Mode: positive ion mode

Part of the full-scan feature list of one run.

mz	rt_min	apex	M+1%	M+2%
145.934	6.84	1.8e1	-	-
117.961	6.85	1.5e1	-	-
156.971	6.88	2.0e1	-	-
112.016	6.89	3.1e1	-	-
186.957	6.91	3.9e1	-	-
114.969	6.92	1.3e1	-	-
415.158	6.95	1.1e1	-	-
139.992	6.97	1.5e1	-	-
141.960	6.99	4.5e1	-	-
111.986	6.99	2.6e1	-	-
112.956	6.99	1.2e1	-	-
115.963	7.02	1.7e1	-	-
600.322	7.02	1.3e1	-	-
497.141	7.03	2.7e1	-	-
111.519	7.03	1.1e1	-	-
158.002	7.04	1.2e1	-	-
111.523	7.05	1.1e1	-	-
141.963	7.06	4.5e1	-	-
159.965	7.07	2.2e1	-	-
258.890	7.09	1.2e1	-	-
330.077	7.10	1.2e1	-	-
100.508	7.11	1.6e1	-	-
112.959	7.11	1.6e1	-	-
528.165	7.14	3.6e1	-	-
169.981	7.14	1.8e1	-	-
367.190	7.14	1.4e1	-	-
159.116	7.15	2.8e1	-	-
374.284	7.15	4.7e1	-	-
365.134	7.15	2.7e1	-	-
115.966	7.15	2.1e1	-	-
156.968	7.15	1.2e1	-	-
267.065	7.16	1.9e1	-	-
375.296	7.16	1.1e1	-	-
383.153	7.17	5.4e1	25	60
149.133	7.17	4.6e1	-	-
360.280	7.17	2.8e1	-	-
715.360	7.17	1.6e1	-	-
714.379	7.17	1.3e1	-	-
679.429	7.18	2.6e1	-	-
177.128	7.18	2.4e1	-	-
150.138	7.18	1.0e1	-	-
360.274	7.19	3.0e1	-	-
133.105	7.20	1.3e1	-	-
135.118	7.20	1.1e1	-	-
385.156	7.20	3.4e1	-	-
235.170	7.20	1.7e1	-	-
497.135	7.20	1.6e1	-	-
557.179	7.22	1.2e1	-	-
497.150	7.24	2.4e1	-	-
111.982	7.26	2.2e1	-	-
117.941	7.26	1.1e1	-	-
315.231	7.26	1.0e1	-	-
112.016	7.27	3.5e1	-	-
154.991	7.27	1.6e1	-	-
169.981	7.29	2.1e1	-	-
111.520	7.31	1.1e1	-	-
158.003	7.32	1.3e1	-	-
186.959	7.34	5.0e1	-	-
159.965	7.34	1.6e1	-	-
201.004	7.35	1.1e1	-	-
236.944	7.35	1.0e1	-	-
114.969	7.36	1.3e1	-	-
115.966	7.40	1.4e1	-	-
449.268	7.41	1.6e1	-	-
159.971	7.41	1.2e1	-	-
156.967	7.41	1.1e1	-	-
139.991	7.42	1.4e1	-	-
158.002	7.42	1.2e1	-	-
169.980	7.43	1.6e1	-	-
186.962	7.46	5.1e1	-	-
112.015	7.48	3.7e1	-	-
141.962	7.49	5.2e1	13	-
158.006	7.49	1.4e1	-	-
169.975	7.49	1.3e1	-	-
165.128	7.52	2.7e1	-	-
147.120	7.53	1.9e1	-	-
139.994	7.53	1.3e1	-	-
115.966	7.53	2.2e1	-	-
112.958	7.53	1.5e1	-	-
156.966	7.53	1.2e1	-	-
323.087	7.54	1.6e1	-	-
266.060	7.56	4.9e1	-	-
612.299	7.56	2.1e1	-	-
467.284	7.57	1.9e1	-	-
376.304	7.58	3.6e1	-	-
283.065	7.58	1.4e1	-	-
683.474	7.59	1.9e1	-	-
719.408	7.59	1.4e1	-	-
717.404	7.59	2.7e1	-	-
485.290	7.59	1.1e1	-	-
111.521	7.59	1.1e1	-	-
387.170	7.61	4.4e1	-	-
154.991	7.61	1.9e1	-	-
685.440	7.61	1.0e1	-	-
149.133	7.62	4.7e1	-	-
376.310	7.62	3.4e1	-	-
267.069	7.62	3.3e1	-	-
362.292	7.63	3.1e1	-	-
159.121	7.63	2.5e1	-	-
196.139	7.63	2.2e1	-	-
